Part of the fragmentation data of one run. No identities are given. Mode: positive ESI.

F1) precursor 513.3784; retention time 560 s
| m/z | rel. int. |
|---|---|
| 98.9833 | 100 |
| 176.9682 | 9 |
| 213.0547 | 12 |
| 236.2453 | 14 |
| 264.2718 | 12 |
| 267.1743 | 10 |
| 315.2859 | 12 |
| 423.2578 | 9 |
| 435.3678 | 21 |
| 513.3754 | 10 |

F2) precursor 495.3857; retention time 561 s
| m/z | rel. int. |
|---|---|
| 81.0703 | 2 |
| 98.9830 | 100 |
| 100.9852 | 3 |
| 116.9939 | 15 |
| 267.1718 | 16 |
| 268.1697 | 3 |
| 435.3633 | 24 |
| 436.3598 | 6 |
| 457.3323 | 7 |

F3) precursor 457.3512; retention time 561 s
| m/z | rel. int. |
|---|---|
| 123.1150 | 4 |
| 127.1005 | 4 |
| 137.0664 | 4 |
| 168.0830 | 4 |
| 188.0344 | 6 |
| 192.0629 | 6 |
| 275.2405 | 4 |
| 310.1871 | 5 |
| 455.2894 | 4 |
| 457.3449 | 100 |

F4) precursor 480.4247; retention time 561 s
| m/z | rel. int. |
|---|---|
| 87.0406 | 3 |
| 98.9839 | 100 |
| 100.9878 | 6 |
| 145.0862 | 5 |
| 267.1706 | 19 |
| 268.1732 | 10 |
| 317.3242 | 3 |
| 357.2274 | 3 |
| 435.3775 | 4 |
| 436.3630 | 13 |

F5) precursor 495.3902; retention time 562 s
| m/z | rel. int. |
|---|---|
| 85.1020 | 2 |
| 98.9833 | 100 |
| 116.9950 | 3 |
| 267.1725 | 18 |
| 336.8405 | 2 |
| 435.3612 | 16 |
| 436.3622 | 5 |
| 457.3359 | 4 |
| 493.2193 | 3 |

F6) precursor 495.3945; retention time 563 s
| m/z | rel. int. |
|---|---|
| 98.9835 | 100 |
| 116.9939 | 8 |
| 134.0861 | 2 |
| 267.1716 | 16 |
| 268.1725 | 3 |
| 435.3570 | 19 |
| 436.3698 | 7 |
| 457.3431 | 8 |
| 493.2343 | 2 |

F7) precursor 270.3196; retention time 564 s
| m/z | rel. int. |
|---|---|
| 85.0619 | 100 |
| 116.0268 | 83 |
| 124.0817 | 83 |
| 135.1147 | 92 |
| 184.1999 | 96 |
| 252.2461 | 92 |

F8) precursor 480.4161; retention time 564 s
| m/z | rel. int. |
|---|---|
| 98.9834 | 100 |
| 100.9880 | 10 |
| 116.9938 | 9 |
| 249.7403 | 3 |
| 267.1736 | 11 |
| 268.1728 | 6 |
| 435.3604 | 10 |
| 436.3635 | 10 |
| 437.3589 | 7 |
| 480.4116 | 3 |

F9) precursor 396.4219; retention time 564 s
| m/z | rel. int. |
|---|---|
| 157.1273 | 4 |
| 158.1550 | 3 |
| 172.1717 | 11 |
| 196.1279 | 4 |
| 213.1564 | 3 |
| 215.1376 | 3 |
| 271.1210 | 3 |
| 301.1829 | 3 |
| 394.2180 | 7 |
| 396.4222 | 100 |

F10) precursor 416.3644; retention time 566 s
| m/z | rel. int. |
|---|---|
| 122.0732 | 2 |
| 123.0796 | 3 |
| 150.0658 | 10 |
| 151.0747 | 52 |
| 152.0799 | 6 |
| 164.0819 | 4 |
| 177.0907 | 6 |
| 191.1067 | 10 |
| 205.1225 | 4 |
| 416.3646 | 100 |

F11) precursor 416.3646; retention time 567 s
| m/z | rel. int. |
|---|---|
| 119.0815 | 2 |
| 150.0656 | 10 |
| 151.0750 | 69 |
| 152.0819 | 6 |
| 162.0696 | 3 |
| 177.0912 | 4 |
| 191.1077 | 16 |
| 201.1304 | 3 |
| 205.1181 | 3 |
| 416.3663 | 100 |

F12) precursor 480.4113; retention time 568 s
| m/z | rel. int. |
|---|---|
| 87.0442 | 5 |
| 98.9833 | 100 |
| 100.9877 | 7 |
| 116.9933 | 15 |
| 268.1729 | 8 |
| 311.1336 | 6 |
| 319.2501 | 5 |
| 435.3607 | 5 |
| 436.3429 | 7 |
| 437.3681 | 4 |

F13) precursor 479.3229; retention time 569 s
| m/z | rel. int. |
|---|---|
| 98.9838 | 100 |
| 116.9944 | 10 |
| 267.1720 | 15 |
| 435.3583 | 10 |
| 436.3628 | 5 |
| 479.3185 | 15 |

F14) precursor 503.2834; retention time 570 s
| m/z | rel. int. |
|---|---|
| 86.0611 | 8 |
| 89.0471 | 9 |
| 205.2032 | 8 |
| 233.1855 | 9 |
| 264.2678 | 8 |
| 373.2113 | 7 |
| 412.3022 | 8 |
| 457.2774 | 6 |
| 501.3074 | 15 |
| 503.2820 | 100 |

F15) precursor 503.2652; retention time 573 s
| m/z | rel. int. |
|---|---|
| 97.1009 | 46 |
| 113.1021 | 43 |
| 169.1987 | 44 |
| 198.1020 | 57 |
| 288.9043 | 44 |
| 457.2779 | 75 |
| 459.3480 | 95 |
| 482.5503 | 44 |
| 501.3428 | 100 |
| 501.3704 | 95 |

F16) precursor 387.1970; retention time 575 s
| m/z | rel. int. |
|---|---|
| 98.9822 | 5 |
| 129.0781 | 5 |
| 217.1930 | 5 |
| 283.3174 | 6 |
| 299.0638 | 5 |
| 327.2035 | 6 |
| 340.3683 | 6 |
| 341.1891 | 9 |
| 385.2533 | 24 |
| 387.2002 | 100 |

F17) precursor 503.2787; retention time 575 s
| m/z | rel. int. |
|---|---|
| 98.9851 | 10 |
| 117.0921 | 9 |
| 164.1491 | 8 |
| 313.3731 | 5 |
| 437.2244 | 9 |
| 457.2712 | 10 |
| 500.3770 | 7 |
| 501.3373 | 22 |
| 501.3823 | 17 |
| 503.2847 | 100 |

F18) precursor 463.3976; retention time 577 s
| m/z | rel. int. |
|---|---|
| 98.9840 | 100 |
| 112.1080 | 7 |
| 123.1228 | 7 |
| 205.1012 | 8 |
| 239.1521 | 8 |
| 267.1784 | 12 |
| 295.2051 | 8 |
| 297.0802 | 7 |
| 326.2330 | 10 |
| 407.2377 | 8 |

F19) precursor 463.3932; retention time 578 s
| m/z | rel. int. |
|---|---|
| 98.9839 | 100 |
| 99.0809 | 8 |
| 225.0364 | 7 |
| 227.0356 | 8 |
| 300.0656 | 8 |
| 443.3655 | 9 |
| 443.4265 | 7 |
| 461.1724 | 7 |
| 461.3813 | 8 |
| 463.3899 | 10 |

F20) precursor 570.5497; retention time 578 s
| m/z | rel. int. |
|---|---|
| 266.2843 | 10 |
| 284.2943 | 18 |
| 534.5168 | 8 |
| 552.5303 | 28 |
| 553.5352 | 25 |
| 567.4470 | 6 |
| 568.3932 | 6 |
| 568.4595 | 12 |
| 568.5596 | 6 |
| 570.5456 | 100 |

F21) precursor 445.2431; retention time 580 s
| m/z | rel. int. |
|---|---|
| 125.0535 | 7 |
| 189.1300 | 5 |
| 271.1681 | 8 |
| 287.0964 | 5 |
| 307.2933 | 5 |
| 399.2405 | 9 |
| 400.2971 | 7 |
| 401.2426 | 9 |
| 443.3268 | 41 |
| 445.2395 | 100 |

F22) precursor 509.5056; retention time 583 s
| m/z | rel. int. |
|---|---|
| 253.2628 | 14 |
| 254.2491 | 62 |
| 255.2534 | 26 |
| 272.2888 | 9 |
| 281.2976 | 20 |
| 282.2796 | 66 |
| 283.2815 | 20 |
| 310.3125 | 9 |
| 507.3150 | 6 |
| 509.5096 | 100 |

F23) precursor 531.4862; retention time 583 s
| m/z | rel. int. |
|---|---|
| 121.0976 | 10 |
| 191.1056 | 6 |
| 282.2723 | 12 |
| 412.1896 | 7 |
| 478.8268 | 9 |
| 488.2513 | 9 |
| 528.3926 | 11 |
| 529.3654 | 9 |
| 529.5354 | 9 |
| 531.4799 | 100 |

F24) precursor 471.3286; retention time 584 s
| m/z | rel. int. |
|---|---|
| 87.0430 | 6 |
| 203.0974 | 6 |
| 231.8421 | 6 |
| 293.1024 | 7 |
| 408.2538 | 6 |
| 410.3836 | 8 |
| 424.3302 | 6 |
| 469.2208 | 7 |
| 469.3127 | 8 |
| 471.3292 | 100 |

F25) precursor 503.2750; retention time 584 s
| m/z | rel. int. |
|---|---|
| 98.9858 | 41 |
| 111.1128 | 50 |
| 176.0383 | 36 |
| 254.1441 | 61 |
| 257.1373 | 39 |
| 387.1904 | 37 |
| 399.2368 | 61 |
| 457.2850 | 81 |
| 485.2998 | 37 |
| 501.3779 | 100 |

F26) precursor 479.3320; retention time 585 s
| m/z | rel. int. |
|---|---|
| 85.0991 | 4 |
| 98.9839 | 100 |
| 116.9953 | 13 |
| 215.9317 | 4 |
| 267.1706 | 13 |
| 282.1380 | 4 |
| 311.1302 | 5 |
| 435.3604 | 23 |
| 436.3639 | 8 |
| 477.4531 | 3 |

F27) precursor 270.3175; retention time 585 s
| m/z | rel. int. |
|---|---|
| 189.1132 | 5 |
| 196.1229 | 3 |
| 254.2342 | 5 |
| 270.3174 | 100 |

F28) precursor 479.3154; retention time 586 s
| m/z | rel. int. |
|---|---|
| 98.9835 | 100 |
| 100.9879 | 5 |
| 116.9946 | 8 |
| 165.0655 | 3 |
| 267.1695 | 18 |
| 435.3194 | 4 |
| 435.3634 | 10 |
| 436.3631 | 11 |
| 437.3602 | 3 |
| 475.7414 | 3 |

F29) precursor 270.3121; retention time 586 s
| m/z | rel. int. |
|---|---|
| 85.0946 | 65 |
| 127.1488 | 100 |
| 148.8366 | 53 |
| 188.1267 | 56 |

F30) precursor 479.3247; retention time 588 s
| m/z | rel. int. |
|---|---|
| 98.9834 | 100 |
| 116.9903 | 5 |
| 121.1026 | 4 |
| 124.9367 | 8 |
| 267.1671 | 10 |
| 268.1823 | 4 |
| 435.3602 | 9 |
| 436.3575 | 4 |
| 465.4110 | 4 |
| 479.3245 | 70 |

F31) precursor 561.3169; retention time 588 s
| m/z | rel. int. |
|---|---|
| 124.0823 | 25 |
| 125.0860 | 12 |
| 175.1319 | 7 |
| 282.2832 | 13 |
| 310.3119 | 18 |
| 558.4128 | 7 |
| 559.3802 | 100 |
| 559.4937 | 7 |
| 559.5304 | 14 |
| 561.3241 | 87 |

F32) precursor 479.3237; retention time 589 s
| m/z | rel. int. |
|---|---|
| 85.1026 | 5 |
| 98.9841 | 100 |
| 99.9919 | 5 |
| 116.9943 | 12 |
| 267.1684 | 9 |
| 311.0088 | 6 |
| 321.8216 | 5 |
| 435.3525 | 11 |
| 462.2461 | 5 |
| 479.3254 | 96 |

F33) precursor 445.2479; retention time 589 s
| m/z | rel. int. |
|---|---|
| 96.9174 | 15 |
| 109.1052 | 17 |
| 165.0941 | 19 |
| 364.1587 | 16 |
| 369.1820 | 24 |
| 399.2297 | 37 |
| 425.4308 | 16 |
| 443.2971 | 86 |
| 443.3375 | 100 |
| 443.4595 | 24 |

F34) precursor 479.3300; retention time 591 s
| m/z | rel. int. |
|---|---|
| 98.9834 | 80 |
| 99.9870 | 3 |
| 116.9959 | 8 |
| 119.0000 | 5 |
| 267.1719 | 13 |
| 311.1437 | 8 |
| 435.3616 | 6 |
| 436.3486 | 4 |
| 476.4103 | 3 |
| 479.3253 | 100 |

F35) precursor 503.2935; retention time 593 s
| m/z | rel. int. |
|---|---|
| 116.9936 | 58 |
| 165.1647 | 42 |
| 223.1478 | 39 |
| 255.2513 | 52 |
| 359.2034 | 55 |
| 381.1591 | 42 |
| 459.9331 | 42 |
| 500.4811 | 45 |
| 501.3510 | 100 |
| 501.3983 | 48 |

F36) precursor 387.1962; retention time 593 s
| m/z | rel. int. |
|---|---|
| 183.1127 | 4 |
| 207.0368 | 5 |
| 233.0681 | 5 |
| 284.1530 | 5 |
| 341.1902 | 10 |
| 342.1968 | 4 |
| 367.2175 | 4 |
| 385.2563 | 24 |
| 385.2803 | 20 |
| 387.1989 | 100 |

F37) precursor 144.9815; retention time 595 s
| m/z | rel. int. |
|---|---|
| 121.9657 | 100 |
| 131.9617 | 11 |
| 144.9842 | 20 |

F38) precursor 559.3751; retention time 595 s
| m/z | rel. int. |
|---|---|
| 101.0943 | 6 |
| 124.0857 | 23 |
| 189.1245 | 8 |
| 277.9558 | 6 |
| 298.2718 | 6 |
| 457.2692 | 5 |
| 515.3514 | 7 |
| 516.3227 | 11 |
| 556.3715 | 8 |
| 559.3802 | 100 |

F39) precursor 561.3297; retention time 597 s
| m/z | rel. int. |
|---|---|
| 124.0844 | 17 |
| 243.0863 | 6 |
| 282.2742 | 12 |
| 310.3113 | 14 |
| 327.3513 | 6 |
| 352.3765 | 8 |
| 515.3163 | 14 |
| 559.3135 | 9 |
| 559.3809 | 100 |
| 559.5219 | 39 |

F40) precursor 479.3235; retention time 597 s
| m/z | rel. int. |
|---|---|
| 98.9831 | 51 |
| 116.9937 | 12 |
| 268.1751 | 9 |
| 299.1082 | 4 |
| 311.1324 | 11 |
| 314.7976 | 5 |
| 435.3745 | 5 |
| 436.3655 | 6 |
| 477.4124 | 4 |
| 479.3234 | 100 |

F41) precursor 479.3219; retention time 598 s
| m/z | rel. int. |
|---|---|
| 98.9816 | 36 |
| 116.9931 | 5 |
| 155.0108 | 6 |
| 241.2076 | 5 |
| 263.1322 | 6 |
| 267.1737 | 6 |
| 311.1348 | 9 |
| 435.3502 | 8 |
| 436.3661 | 7 |
| 479.3226 | 100 |

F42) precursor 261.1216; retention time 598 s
| m/z | rel. int. |
|---|---|
| 90.9739 | 68 |
| 149.1335 | 78 |
| 217.1606 | 62 |
| 245.1580 | 92 |
| 256.8922 | 100 |

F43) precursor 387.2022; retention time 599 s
| m/z | rel. int. |
|---|---|
| 251.0043 | 7 |
| 341.1967 | 12 |
| 342.2043 | 5 |
| 370.3337 | 5 |
| 372.2202 | 7 |
| 385.2185 | 5 |
| 385.2535 | 31 |
| 385.2998 | 8 |
| 385.6787 | 4 |
| 387.1988 | 100 |

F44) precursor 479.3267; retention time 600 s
| m/z | rel. int. |
|---|---|
| 76.0365 | 4 |
| 85.0988 | 4 |
| 98.9830 | 61 |
| 116.9969 | 6 |
| 124.9340 | 9 |
| 267.1748 | 10 |
| 311.1427 | 9 |
| 365.1563 | 4 |
| 477.4102 | 4 |
| 479.3243 | 100 |

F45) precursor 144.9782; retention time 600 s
| m/z | rel. int. |
|---|---|
| 121.9426 | 3 |
| 121.9658 | 100 |
| 123.9645 | 4 |
| 131.9619 | 13 |

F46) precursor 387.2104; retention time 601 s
| m/z | rel. int. |
|---|---|
| 81.0697 | 23 |
| 111.1110 | 20 |
| 217.0857 | 14 |
| 329.1760 | 13 |
| 341.1969 | 45 |
| 342.1922 | 18 |
| 369.2221 | 14 |
| 371.2238 | 33 |
| 385.1814 | 26 |
| 385.2540 | 100 |

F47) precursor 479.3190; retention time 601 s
| m/z | rel. int. |
|---|---|
| 98.9827 | 50 |
| 106.9695 | 3 |
| 169.1938 | 4 |
| 311.0970 | 3 |
| 311.1349 | 4 |
| 435.3701 | 5 |
| 436.3677 | 5 |
| 477.3318 | 4 |
| 477.4169 | 4 |
| 479.3246 | 100 |

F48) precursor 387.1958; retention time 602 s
| m/z | rel. int. |
|---|---|
| 133.0832 | 5 |
| 217.0287 | 7 |
| 283.1614 | 5 |
| 286.1713 | 4 |
| 313.2041 | 5 |
| 341.1924 | 9 |
| 357.1869 | 5 |
| 385.2566 | 27 |
| 385.2993 | 12 |
| 387.1990 | 100 |

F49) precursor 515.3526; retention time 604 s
| m/z | rel. int. |
|---|---|
| 84.0450 | 10 |
| 85.0465 | 5 |
| 172.9815 | 6 |
| 247.9998 | 5 |
| 250.1362 | 6 |
| 472.9804 | 5 |
| 493.7652 | 7 |
| 495.4177 | 5 |
| 513.5134 | 7 |
| 515.3547 | 100 |

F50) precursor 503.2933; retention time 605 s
| m/z | rel. int. |
|---|---|
| 173.0647 | 65 |
| 175.0667 | 44 |
| 227.0913 | 48 |
| 335.1753 | 67 |
| 400.2316 | 48 |
| 445.2420 | 46 |
| 483.3450 | 40 |
| 501.2008 | 46 |
| 501.3147 | 54 |
| 501.3635 | 100 |

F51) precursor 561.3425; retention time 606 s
| m/z | rel. int. |
|---|---|
| 124.0855 | 5 |
| 282.2792 | 15 |
| 310.3128 | 8 |
| 411.2624 | 5 |
| 473.3013 | 5 |
| 502.9620 | 5 |
| 516.3220 | 6 |
| 559.1516 | 10 |
| 559.3801 | 100 |
| 559.5193 | 52 |

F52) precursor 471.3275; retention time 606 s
| m/z | rel. int. |
|---|---|
| 229.2102 | 5 |
| 240.9671 | 5 |
| 293.1378 | 5 |
| 311.1656 | 6 |
| 408.2409 | 5 |
| 453.3299 | 5 |
| 468.4175 | 16 |
| 469.2176 | 7 |
| 469.3067 | 7 |
| 471.3308 | 100 |

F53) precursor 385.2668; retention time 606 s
| m/z | rel. int. |
|---|---|
| 87.0308 | 15 |
| 172.1389 | 18 |
| 195.1755 | 19 |
| 205.1199 | 15 |
| 243.1311 | 17 |
| 323.2754 | 15 |
| 338.3402 | 22 |
| 341.1954 | 37 |
| 383.1695 | 36 |
| 383.2789 | 100 |

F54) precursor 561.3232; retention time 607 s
| m/z | rel. int. |
|---|---|
| 87.0439 | 4 |
| 124.0866 | 12 |
| 205.1075 | 4 |
| 219.1842 | 5 |
| 282.2831 | 9 |
| 296.1200 | 4 |
| 449.8513 | 5 |
| 559.3842 | 81 |
| 559.5154 | 33 |
| 561.3270 | 100 |

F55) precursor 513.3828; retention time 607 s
| m/z | rel. int. |
|---|---|
| 133.0889 | 43 |
| 147.0391 | 40 |
| 268.1823 | 38 |
| 427.2549 | 42 |
| 495.3894 | 49 |
| 510.4131 | 43 |
| 510.5035 | 58 |
| 510.6062 | 52 |
| 511.3562 | 60 |
| 513.3877 | 100 |

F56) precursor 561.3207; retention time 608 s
| m/z | rel. int. |
|---|---|
| 124.0878 | 5 |
| 224.9330 | 4 |
| 226.0730 | 4 |
| 299.3047 | 6 |
| 469.3115 | 5 |
| 515.3170 | 7 |
| 558.5193 | 5 |
| 559.3799 | 91 |
| 559.5188 | 43 |
| 561.3249 | 100 |

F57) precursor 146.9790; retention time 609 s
| m/z | rel. int. |
|---|---|
| 123.9644 | 100 |
| 133.9610 | 28 |
| 146.9814 | 10 |

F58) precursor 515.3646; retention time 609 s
| m/z | rel. int. |
|---|---|
| 84.0415 | 23 |
| 147.0383 | 100 |
| 183.1141 | 26 |
| 243.1314 | 31 |
| 345.1694 | 36 |
| 349.2018 | 27 |
| 353.2184 | 24 |
| 471.3034 | 32 |
| 479.8221 | 35 |
| 513.3979 | 55 |

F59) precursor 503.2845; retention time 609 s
| m/z | rel. int. |
|---|---|
| 188.0985 | 3 |
| 358.1776 | 3 |
| 363.1772 | 2 |
| 386.8118 | 3 |
| 457.2775 | 13 |
| 465.0295 | 3 |
| 474.3649 | 2 |
| 496.8360 | 3 |
| 501.3458 | 5 |
| 503.2804 | 100 |

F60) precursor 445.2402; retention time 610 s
| m/z | rel. int. |
|---|---|
| 154.9661 | 10 |
| 248.0847 | 8 |
| 292.1716 | 5 |
| 341.1833 | 6 |
| 399.2389 | 12 |
| 442.3344 | 5 |
| 443.2546 | 7 |
| 443.3022 | 47 |
| 443.3363 | 24 |
| 445.2424 | 100 |

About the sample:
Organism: Homo sapiens
Instrument: maXis
Study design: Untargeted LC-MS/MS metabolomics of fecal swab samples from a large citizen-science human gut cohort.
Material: feces
Clinical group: unhealthy (not otherwise specified)
Extract: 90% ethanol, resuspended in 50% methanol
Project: AmericanGut3K dataset
Keywords: Fecal
MassIVE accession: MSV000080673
